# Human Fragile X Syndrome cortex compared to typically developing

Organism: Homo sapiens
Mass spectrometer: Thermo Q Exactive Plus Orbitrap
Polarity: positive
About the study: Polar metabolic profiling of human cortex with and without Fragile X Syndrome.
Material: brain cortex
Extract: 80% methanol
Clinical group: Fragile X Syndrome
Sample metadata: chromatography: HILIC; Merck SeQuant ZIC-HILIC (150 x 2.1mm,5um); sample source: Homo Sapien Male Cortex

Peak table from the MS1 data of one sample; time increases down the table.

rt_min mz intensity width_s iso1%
5.89 188.128 4.3e5 27 -
5.89 309.042 3.0e5 36 -
5.89 87.027 2.7e5 17 -
5.89 137.062 2.4e5 12 -
5.89 137.028 1.6e5 13 -
5.89 151.058 1.5e5 14 -
5.89 131.118 1.4e5 114 -
5.89 118.071 1.3e5 23 -
5.89 407.229 1.3e5 45 -
5.89 429.172 1.0e5 13 -
5.89 193.134 1.0e5 120 -
5.89 373.321 9.1e4 127 -
5.89 151.056 8.8e4 20 -
5.89 541.132 8.8e4 22 -
5.89 171.076 7.9e4 23 -
5.89 156.150 7.5e4 38 -
5.89 105.037 6.3e4 11 -
5.89 73.085 5.9e4 7 -
5.91 144.081 3.1e5 17 -
5.91 423.134 2.4e5 14 -
5.91 258.108 2.2e5 22 -
5.91 314.171 1.6e5 52 -
5.91 231.063 1.5e5 23 -
5.91 310.140 1.5e5 39 -
5.91 170.060 1.4e5 14 -
5.91 342.177 1.2e5 20 -
5.91 142.123 8.8e4 129 -
5.91 124.112 7.1e4 59 -
5.91 286.237 5.4e4 65 -
5.91 258.145 4.8e4 25 -
5.94 169.061 5.4e5 17 10
5.94 146.060 5.3e5 22 -
5.94 133.072 4.5e5 9 -
5.94 146.165 3.5e5 73 -
5.94 137.029 2.7e5 7 -
5.94 118.073 1.9e5 27 -
5.94 385.255 1.4e5 32 -
5.94 216.052 1.1e5 17 -
5.94 154.072 8.3e4 23 -
5.94 203.048 6.4e4 13 -
5.94 272.125 5.4e4 12 -
5.94 123.081 4.4e4 9 -
5.96 239.139 4.6e5 140 -
5.96 118.065 3.9e5 16 -
5.96 159.092 3.0e5 20 -
5.96 132.081 1.9e5 22 -
5.96 172.060 1.8e5 20 -
5.96 273.090 1.4e5 29 -
5.96 151.096 1.1e5 163 -
5.96 327.166 1.1e5 38 -
5.96 85.076 9.5e4 17 -
5.96 118.123 7.3e4 29 -
5.96 292.066 7.3e4 33 -
5.96 368.192 5.3e4 16 -
5.98 233.059 4.7e5 22 -
5.98 134.118 4.4e5 33 -
5.98 270.074 2.2e5 20 -
5.98 357.249 1.2e5 30 -
5.98 212.084 1.1e5 22 -
5.98 178.086 9.5e4 32 -
5.98 212.104 9.2e4 29 -
5.98 406.169 8.8e4 32 -
5.98 249.061 8.4e4 13 -
6.01 96.081 5.4e5 101 -
6.01 137.107 4.7e5 9 -
6.01 126.066 3.3e5 20 -
6.01 183.186 3.2e5 10 -
6.01 103.956 3.1e5 6 -
6.01 243.186 3.0e5 9 -
6.01 167.154 2.7e5 33 -
6.01 172.112 2.1e5 10 -
6.01 94.066 2.0e5 7 -
6.01 159.100 1.9e5 10 -
6.01 213.138 1.8e5 17 -
6.01 122.097 1.8e5 10 -
6.01 168.069 1.7e5 9 -
6.01 227.079 1.7e5 17 -
6.01 165.139 1.6e5 6 -
6.01 130.065 1.2e5 9 -
6.01 86.006 9.6e4 14 -
6.01 108.081 8.7e4 14 -
6.01 288.155 7.4e4 46 -
6.01 95.086 7.3e4 56 -
6.01 170.118 6.4e4 14 -
6.01 162.113 5.5e4 20 -
6.01 115.054 4.7e4 12 -
6.03 133.101 8.0e4 54 -
6.06 284.160 4.6e5 33 -
6.06 183.074 2.4e5 20 -
6.06 211.069 1.3e5 13 -
6.06 367.143 7.1e4 22 -
6.06 208.133 6.0e4 19 -
6.08 112.022 4.8e5 20 -
6.08 130.032 4.6e5 23 -
6.08 179.049 1.8e5 25 -
6.08 116.107 1.8e5 116 -
6.08 156.065 1.8e5 23 -
6.08 192.050 1.5e5 23 -
6.08 368.131 1.1e5 9 -
6.08 129.066 1.0e5 40 -
6.08 289.025 8.1e4 10 -
6.08 277.199 8.0e4 61 -
6.08 82.066 7.7e4 36 -
6.08 223.069 7.7e4 12 -
6.08 512.159 7.5e4 16 -
6.11 148.061 2.5e5 20 -
6.11 100.022 1.4e5 46 -
6.11 238.012 1.1e5 20 -
6.11 162.022 8.7e4 25 -
6.13 294.181 4.9e5 27 14
6.13 285.164 7.0e4 42 -
6.13 291.047 5.0e4 25 -
6.13 657.234 4.7e4 10 -
6.15 184.181 4.6e5 180 -
6.15 119.016 3.7e5 17 -
6.15 106.050 1.8e5 19 -
6.15 199.064 1.5e5 17 -
6.15 183.149 1.1e5 51 -
6.15 512.174 6.6e4 16 -
6.15 300.278 6.1e4 23 -
6.15 105.070 5.2e4 16 -
6.15 205.082 4.8e4 9 -
6.18 205.118 3.7e5 25 -
6.18 190.107 3.1e5 71 -
6.18 204.134 2.8e5 22 -
6.18 307.165 1.7e5 25 -
6.18 150.078 1.4e5 20 -
6.18 207.044 5.8e4 10 -
6.18 187.144 5.6e4 20 -
6.18 304.175 4.9e4 10 -
6.18 168.102 3.9e4 7 -
6.20 144.066 2.3e5 39 -
6.20 194.102 1.9e5 36 -
6.20 257.113 1.6e5 26 -
6.20 168.066 1.5e5 32 -
6.20 244.129 1.0e5 35 -
6.20 228.171 5.8e4 22 -
6.23 161.096 6.6e4 32 -
6.23 147.065 6.4e4 52 -
6.23 121.040 6.2e4 7 -
6.23 81.070 5.5e4 33 -
6.23 344.181 5.2e4 38 -
6.23 232.191 4.1e4 13 -
6.25 222.097 3.9e5 23 -
6.25 173.042 2.1e5 19 -
6.25 126.055 1.6e5 48 -
6.25 487.179 1.5e5 13 -
6.25 284.961 7.3e4 56 -
6.25 130.123 5.1e4 14 -
6.27 130.061 3.3e5 19 -
6.27 266.075 3.3e5 20 -
6.27 160.061 2.6e5 20 -
6.27 185.165 2.2e5 30 -
6.27 260.053 1.5e5 41 -
6.27 96.045 1.4e5 46 -
6.27 783.407 1.2e5 19 -
6.27 267.155 9.8e4 22 -
6.27 284.134 8.2e4 36 -
6.27 365.207 7.5e4 27 -
6.27 192.033 5.5e4 16 -
6.27 158.064 5.2e4 12 -
6.27 124.076 5.0e4 26 -
6.27 124.041 4.4e4 16 -
6.30 275.124 2.4e5 23 -
6.30 295.129 1.5e5 33 -
6.30 246.095 1.2e5 25 -
6.30 783.741 7.9e4 38 -
6.30 478.196 6.3e4 30 -
6.32 170.970 1.9e5 20 -
6.32 111.056 1.6e5 23 -
6.32 357.152 5.4e4 13 -
6.32 199.169 5.0e4 25 -
6.32 125.038 5.0e4 45 -
6.32 308.091 4.2e4 17 -
6.35 276.196 3.0e5 136 -
6.35 120.066 1.4e5 38 -
6.35 124.059 1.2e5 134 -
6.35 105.074 9.0e4 36 -
6.35 156.138 5.1e4 13 -
6.35 158.118 4.5e4 10 -
6.37 291.095 6.2e4 23 -
6.37 219.175 5.9e4 29 -
6.40 194.118 5.1e5 255 -
6.40 148.097 3.2e5 25 -
6.40 213.085 3.0e5 30 -
6.40 216.030 2.9e5 33 -
6.40 170.100 1.6e5 16 -
6.40 212.106 9.4e4 30 -
6.40 182.048 8.8e4 20 -
6.40 170.082 8.1e4 54 -
6.40 339.264 5.9e4 32 -
6.42 125.071 2.1e5 59 -
6.42 170.085 2.0e5 16 -
6.42 74.024 4.6e4 14 -
6.42 289.040 4.4e4 10 -
6.44 109.076 4.7e5 25 -
6.44 171.090 3.0e5 20 -
6.44 269.112 1.7e5 52 -
6.44 245.077 1.4e5 17 -
6.44 216.123 1.0e5 39 -
6.44 217.068 1.0e5 19 -
6.44 193.095 9.2e4 42 -
6.44 245.082 8.8e4 36 -
6.44 240.142 7.8e4 55 -
6.44 217.155 7.0e4 72 -
6.44 296.124 6.4e4 28 -
6.44 98.072 4.5e4 9 -
6.47 146.027 4.1e5 46 -
6.47 209.056 1.1e5 13 -
6.47 125.084 6.5e4 13 -
6.47 83.086 6.4e4 49 -
6.47 215.094 5.8e4 33 -
6.47 175.131 5.6e4 38 -
6.47 106.087 4.2e4 17 -
6.49 159.149 2.0e5 136 -
6.49 192.074 1.8e5 19 -
6.49 373.160 1.4e5 16 -
6.49 283.033 1.2e5 16 -
6.49 171.099 9.7e4 64 -
6.49 786.163 8.2e4 25 -
6.49 314.269 4.6e4 23 -
6.49 122.071 4.1e4 28 -
6.52 257.074 1.6e5 20 -
6.52 126.103 1.4e5 28 -
6.52 118.090 1.4e5 22 -
6.52 252.048 7.1e4 55 -
6.52 118.092 6.5e4 12 -
6.52 222.108 4.8e4 9 -
6.54 270.145 3.7e5 38 -
6.54 162.050 1.9e5 16 -
6.54 358.161 1.8e5 29 -
6.54 120.091 1.2e5 14 -
6.54 243.095 1.1e5 19 -
6.54 218.122 1.1e5 27 -
6.54 113.060 7.6e4 41 -
6.54 397.256 6.5e4 29 -
6.54 190.997 6.0e4 10 -
6.56 171.138 8.4e4 97 -
6.56 383.217 6.4e4 42 -
6.56 212.978 6.1e4 14 -
6.56 282.179 6.0e4 10 -
6.56 639.049 5.5e4 13 -
6.56 302.207 5.4e4 23 -
6.56 251.055 5.1e4 16 -
6.59 221.113 3.8e5 30 -
6.59 175.023 3.2e5 19 -
6.59 428.275 8.7e4 66 -
6.59 155.082 6.9e4 19 -
6.59 403.218 4.9e4 13 -
6.61 247.129 4.5e5 29 -
6.61 84.081 3.8e5 33 -
6.61 281.113 2.7e5 30 -
6.61 147.047 2.4e5 16 -
6.61 118.083 1.9e5 13 -
6.61 631.123 1.7e5 14 -
6.61 214.099 1.2e5 126 -
6.61 311.132 8.8e4 25 -
6.61 318.166 7.9e4 62 -
6.61 247.075 7.2e4 23 -
6.61 327.056 6.8e4 9 -
6.61 303.095 6.5e4 19 -
6.61 256.263 6.3e4 45 -
6.61 83.050 5.2e4 41 -
6.64 141.139 5.5e5 154 -
6.64 114.128 5.3e5 7 -
6.64 94.066 5.0e5 6 -
6.64 97.076 4.7e5 107 -
6.64 183.186 4.3e5 6 -
6.64 194.085 3.2e5 133 -
6.64 73.077 2.8e5 9 -
6.64 143.118 2.7e5 9 -
6.64 166.072 2.7e5 19 -
6.64 87.092 2.6e5 51 -
6.64 125.108 2.4e5 6 -
6.64 122.097 2.4e5 6 -
6.64 165.139 2.3e5 6 -
6.64 101.108 2.2e5 9 -
6.64 169.134 1.6e5 9 -
6.64 197.005 1.6e5 20 -
6.64 127.123 1.5e5 4 -
6.64 164.074 1.5e5 19 -
6.64 235.080 1.3e5 26 -
6.64 289.151 1.0e5 25 -
6.64 110.060 1.0e5 33 -
6.64 345.224 9.1e4 32 -
6.64 389.250 8.9e4 25 -
6.64 127.087 8.2e4 9 -
6.64 89.071 7.8e4 149 -
6.64 479.089 7.5e4 9 -
6.66 119.086 5.3e5 39 -
6.66 153.041 4.8e5 16 -
6.66 176.128 2.4e5 19 -
6.66 236.073 7.5e4 39 -
6.66 543.288 6.6e4 17 -
6.66 232.169 6.0e4 62 -
6.66 340.198 5.9e4 14 -
6.66 187.071 5.7e4 17 -
6.66 187.144 5.4e4 10 -
6.68 242.115 4.7e5 20 -
6.68 155.010 3.6e5 14 -
6.68 270.168 1.9e5 33 -
6.68 213.094 9.0e4 121 -
6.68 126.092 8.7e4 51 -
6.68 638.549 7.7e4 16 -
6.71 212.087 9.9e4 40 -
6.71 176.992 8.7e4 17 -
6.71 219.080 8.6e4 17 -
6.71 274.140 7.1e4 29 -
6.73 199.092 1.7e5 22 -
6.73 198.974 1.0e5 19 -
6.73 286.103 9.9e4 22 -
6.76 204.142 2.4e5 41 -
6.76 243.134 1.2e5 33 -
6.76 152.050 8.7e4 14 -
6.76 261.101 8.5e4 16 -
6.76 120.066 7.0e4 10 -
6.76 110.035 6.8e4 20 -
6.76 113.106 5.5e4 14 -
6.78 138.055 2.9e5 39 -
6.78 183.186 1.9e5 13 -
6.78 690.125 1.8e5 22 -
6.78 215.139 1.7e5 33 -
6.78 328.062 1.2e5 23 -
6.78 477.212 8.3e4 25 -
6.78 168.069 7.5e4 14 -
6.78 171.146 6.4e4 10 -
6.78 72.045 5.3e4 12 -
6.78 539.329 5.3e4 17 -
6.81 189.123 4.8e5 20 -
6.81 135.030 2.9e5 23 -
6.81 219.097 1.8e5 40 -
6.81 517.168 1.5e5 25 -
6.81 567.190 1.2e5 12 -
6.81 285.095 1.0e5 19 -
6.81 116.053 9.7e4 10 -
6.81 241.180 6.4e4 17 -
6.83 117.068 3.8e5 20 -
6.83 147.076 3.3e5 29 -
6.83 153.054 2.6e5 22 -
6.83 341.182 2.1e5 33 -
6.83 605.146 1.6e5 17 -
6.83 747.716 1.1e5 10 -
6.83 327.158 1.0e5 22 -
6.83 300.155 1.0e5 35 -
6.83 747.466 1.0e5 19 -
6.83 188.092 8.9e4 27 -
6.83 371.240 8.8e4 29 -
6.83 211.105 6.5e4 12 -
6.83 125.038 6.0e4 10 -
6.83 178.035 5.9e4 12 -
6.85 233.149 1.4e5 16 -
6.85 207.106 1.2e5 29 -
6.85 293.135 1.0e5 29 -
6.85 219.134 9.6e4 23 -
6.85 98.060 7.6e4 14 -
6.85 117.103 7.0e4 56 -
6.88 172.133 1.9e5 26 -
6.88 174.039 1.4e5 23 -
6.88 118.077 1.4e5 16 -
6.88 690.278 1.2e5 25 -
6.88 160.035 8.8e4 16 -
6.90 319.113 1.8e5 30 -
6.90 169.058 8.2e4 27 -
6.93 290.160 3.2e5 25 -
6.93 116.076 2.8e5 17 -
6.93 116.061 1.4e5 20 -
6.95 116.063 1.5e5 19 -
6.95 417.376 1.3e5 137 -
6.95 317.218 8.5e4 38 -
6.95 83.086 6.4e4 22 -
6.95 277.199 6.3e4 12 -
6.97 261.144 5.2e5 35 15
6.97 119.086 5.0e5 7 -
6.97 196.118 1.2e5 17 -
6.97 120.053 9.9e4 25 -
6.97 273.108 8.8e4 14 -
7.00 365.174 1.6e5 29 -
7.00 137.060 8.3e4 17 -
7.00 294.181 7.3e4 9 -
7.02 95.050 4.6e5 17 -
7.02 226.045 3.7e5 17 -
7.02 121.065 1.7e5 22 -
7.02 256.069 1.5e5 20 -
7.02 190.144 1.3e5 19 -
7.02 235.129 1.2e5 19 -
7.02 133.061 1.0e5 17 -
7.02 212.105 9.2e4 19 -
7.02 283.126 8.3e4 32 -
7.02 253.129 7.6e4 10 -
7.02 204.063 6.6e4 10 -
7.05 118.065 2.8e5 23 -
7.05 371.113 1.3e5 23 -
7.05 252.095 1.0e5 22 -
7.05 103.055 8.0e4 16 -
7.05 306.159 6.7e4 14 -
7.07 104.107 5.5e5 9 -
7.07 249.127 1.0e5 30 -
7.07 232.169 7.0e4 29 -
7.07 375.235 6.9e4 26 -
7.07 83.050 6.2e4 14 -
